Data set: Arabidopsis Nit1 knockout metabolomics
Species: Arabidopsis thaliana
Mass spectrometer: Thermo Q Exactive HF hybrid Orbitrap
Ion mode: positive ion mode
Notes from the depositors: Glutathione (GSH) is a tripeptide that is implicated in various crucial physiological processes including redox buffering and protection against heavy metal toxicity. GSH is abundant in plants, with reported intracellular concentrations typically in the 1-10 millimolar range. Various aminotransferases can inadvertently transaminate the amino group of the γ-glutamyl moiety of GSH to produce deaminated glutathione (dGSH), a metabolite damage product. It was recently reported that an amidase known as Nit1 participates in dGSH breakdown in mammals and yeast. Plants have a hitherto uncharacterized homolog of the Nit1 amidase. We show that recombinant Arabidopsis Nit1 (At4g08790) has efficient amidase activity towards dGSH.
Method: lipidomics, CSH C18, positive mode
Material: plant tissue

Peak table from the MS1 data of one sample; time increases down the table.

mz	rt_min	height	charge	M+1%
363.2624	0.73	1.3e6	-	-
343.2272	0.73	8.8e5	1	20
420.2750	0.73	7.4e5	1	24
214.1222	0.73	5.7e5	-	-
509.2729	0.74	2.2e6	-	-
504.3172	0.74	1.6e6	-	-
214.2523	0.74	1.6e6	-	-
149.0600	0.74	1.1e6	-	-
360.1810	0.74	9.9e5	-	-
332.1497	0.74	8.9e5	-	-
227.2008	0.74	8.2e5	-	-
315.1230	0.74	8.2e5	-	-
325.2376	0.74	5.8e5	-	-
348.3265	0.75	3.4e6	1	26
230.2481	0.75	1.8e6	1	16
378.2907	0.75	1.5e6	1	27
301.2166	0.75	1.4e6	1	22
372.2748	0.75	1.2e6	-	-
283.2059	0.75	7.9e5	1	24
277.1802	0.75	7.9e5	-	-
357.1475	0.75	5.1e5	1	20
383.2584	0.75	5.0e5	-	-
599.4104	0.76	4.3e6	1	45
131.1295	0.76	1.9e6	-	-
213.1493	0.76	1.8e6	-	-
181.1225	0.76	1.2e6	1	11
293.2115	0.76	9.9e5	-	-
149.0236	0.80	3.2e6	-	-
331.2172	0.82	5.1e5	1	26
130.1594	0.84	2.7e6	-	-
131.1293	0.84	2.1e6	-	-
279.1020	0.88	8.8e5	1	19
221.1175	0.88	7.3e5	1	14
322.2381	0.88	6.8e5	1	20
599.4106	0.88	1.4e6	1	47
391.2637	0.90	5.3e5	1	31
518.3250	0.91	2.0e6	1	29
131.1293	0.93	1.8e6	-	-
316.2851	0.95	1.0e6	1	22
327.2323	0.96	1.2e6	1	27
316.2276	0.96	5.2e5	1	22
149.0235	0.98	2.6e6	-	-
200.2011	0.98	1.2e6	1	11
304.3003	0.98	1.1e6	1	23
308.2563	1.00	4.4e6	1	18
268.2638	1.00	3.6e6	1	19
294.2067	1.00	1.2e6	1	19
322.2380	1.00	5.0e5	1	25
267.1859	1.02	2.0e6	-	-
422.3746	1.03	9.3e5	1	28
141.0006	1.04	2.8e6	-	-
267.1728	1.04	1.2e6	1	14
520.3406	1.05	4.0e6	1	28
367.2459	1.05	5.6e5	1	22
537.3043	1.06	6.0e5	1	34
383.2586	1.07	1.7e6	1	26
478.2935	1.08	6.6e5	1	27
271.2272	1.08	5.9e5	1	18
364.2699	1.09	6.4e5	1	20
599.4104	1.11	2.7e6	1	44
335.1257	1.11	2.3e6	1	19
163.1330	1.11	1.4e6	-	-
374.3270	1.11	1.2e6	1	22
286.2381	1.11	5.5e5	-	-
351.0997	1.11	6.2e5	1	26
318.3007	1.12	2.5e6	1	22
520.3405	1.14	4.1e6	1	30
340.2839	1.14	7.0e5	1	30
797.4456	1.14	6.4e5	1	45
537.3042	1.14	5.7e5	1	30
268.1941	1.14	2.4e6	-	-
184.0998	1.14	9.6e5	1	10
277.2166	1.15	1.1e6	1	23
466.2934	1.15	1.0e6	1	20
295.2272	1.15	6.6e5	-	-
258.2796	1.16	5.5e5	1	16
478.2935	1.17	5.1e5	1	31
444.3089	1.19	1.6e6	1	21
486.3560	1.19	9.1e5	1	27
409.2741	1.20	3.8e6	1	27
317.1152	1.20	1.4e6	1	18
579.2936	1.20	1.2e6	1	34
366.2643	1.20	1.1e6	1	26
131.1293	1.20	9.5e5	-	-
397.2932	1.20	9.3e5	1	17
421.2329	1.20	6.3e5	1	22
357.3004	1.20	6.1e5	1	20
674.4403	1.22	1.8e6	1	42
247.2271	1.23	1.2e6	1	15
264.2536	1.23	5.5e5	1	17
308.2798	1.24	7.2e5	1	17
383.2584	1.24	6.2e5	1	28
418.3531	1.25	4.3e6	1	25
488.2754	1.25	2.8e6	1	25
390.3219	1.25	2.0e6	1	25
355.2847	1.25	1.8e6	1	22
373.2952	1.25	1.6e6	1	23
510.2573	1.25	1.2e6	1	26
815.4565	1.25	7.4e5	1	46
411.2512	1.25	5.3e5	1	29
471.3799	1.28	8.9e5	1	26
1045.3282	1.31	4.3e6	1	22
1045.0777	1.31	3.3e6	2	113
1045.8292	1.31	2.5e6	1	7
1044.8273	1.31	1.3e6	-	-
502.3170	1.32	1.4e6	1	28
530.3485	1.32	1.1e6	1	36
485.2903	1.32	7.6e5	1	33
663.3726	1.32	5.4e5	1	43
1048.8317	1.34	5.9e5	2	64
471.3801	1.37	5.6e5	1	35
496.3406	1.38	5.2e6	1	28
409.2743	1.40	1.6e6	1	28
672.4245	1.40	7.2e5	1	32
522.3565	1.40	5.1e5	1	29
395.2775	1.41	3.7e6	1	24
418.3533	1.41	1.6e6	1	23
390.3220	1.41	1.5e6	1	22
454.2936	1.41	8.4e5	1	25
784.4774	1.41	7.3e5	1	34
355.2849	1.41	6.7e5	1	21
131.1293	1.41	6.0e5	-	-
373.2955	1.41	5.2e5	1	23
141.0006	1.44	2.6e6	1	7
291.2323	1.44	5.4e5	1	28
332.3316	1.46	1.5e6	1	23
615.2461	1.47	6.5e5	1	55
367.2637	1.48	5.3e6	1	28
349.2531	1.48	1.3e6	-	-
305.2479	1.48	9.4e5	-	-
350.2548	1.48	7.7e5	-	-
300.2901	1.50	5.8e5	1	25
375.3222	1.51	2.0e6	1	19
352.2463	1.51	7.5e5	1	22
228.2326	1.52	1.1e6	1	13
403.2332	1.52	9.1e5	1	27
448.2912	1.52	7.1e5	1	25
619.4358	1.52	6.6e5	1	41
170.1178	1.52	6.4e5	-	-
425.2151	1.52	6.0e5	1	16
261.2429	1.52	5.7e5	1	13
522.3564	1.52	5.6e5	1	30
722.5064	1.54	5.9e5	1	44
293.2479	1.55	1.5e6	1	17
801.4771	1.55	1.2e6	1	46
678.4808	1.55	6.5e5	1	49
634.4531	1.55	9.3e5	1	32
510.3561	1.56	4.3e6	1	26
590.4270	1.56	9.1e5	1	42
663.3726	1.56	6.3e5	1	44
583.4155	1.57	3.5e6	1	46
676.4561	1.57	3.3e6	1	43
546.4009	1.57	1.3e6	1	33
502.3744	1.58	9.1e5	1	36
370.2957	1.59	1.2e6	1	19
458.3482	1.59	8.9e5	1	28
375.2511	1.59	1.2e6	1	23
414.3219	1.59	7.8e5	1	29
299.2585	1.60	8.5e5	1	22
344.3165	1.60	5.1e5	1	28
284.3316	1.61	2.3e6	1	20
799.4616	1.61	6.8e5	1	45
784.4773	1.61	6.2e5	1	40
330.2432	1.61	5.1e5	1	32
702.4721	1.62	2.5e6	1	41
172.1335	1.62	1.4e6	1	10
352.2464	1.62	8.6e5	1	19
188.1284	1.62	6.7e5	-	-
375.3223	1.63	3.0e6	1	20
671.2732	1.64	6.3e5	1	47
654.4353	1.65	5.4e5	1	36
375.2683	1.66	2.4e6	1	29
427.2672	1.66	1.5e6	1	22
422.3117	1.66	1.0e6	-	-
560.4321	1.66	5.7e5	1	40
450.3432	1.66	5.6e5	-	-
314.2695	1.66	5.5e5	-	-
393.2794	1.67	4.9e6	1	29
214.0995	1.67	7.5e5	-	-
532.4005	1.67	7.4e5	1	35
370.2957	1.68	3.1e6	1	26
353.2691	1.68	1.7e6	1	21
391.2251	1.68	7.5e5	1	25
398.3272	1.68	6.3e5	1	28
692.4511	1.70	7.3e5	1	30
660.4246	1.70	2.2e6	1	43
163.1331	1.70	1.4e6	-	-
682.4070	1.70	5.9e5	1	32
127.5864	1.71	7.0e5	-	-
600.3266	1.71	6.1e5	1	23
590.2971	1.72	7.0e5	1	28
400.3428	1.73	5.4e5	1	26
485.2904	1.73	5.6e5	1	33
530.3487	1.74	9.8e5	1	30
502.3172	1.74	5.1e5	1	31
174.1280	1.75	4.8e6	1	11
372.3477	1.75	8.9e5	1	26
141.0006	1.78	3.1e6	-	-
214.0803	1.78	1.0e6	-	-
786.4930	1.79	7.3e5	1	42
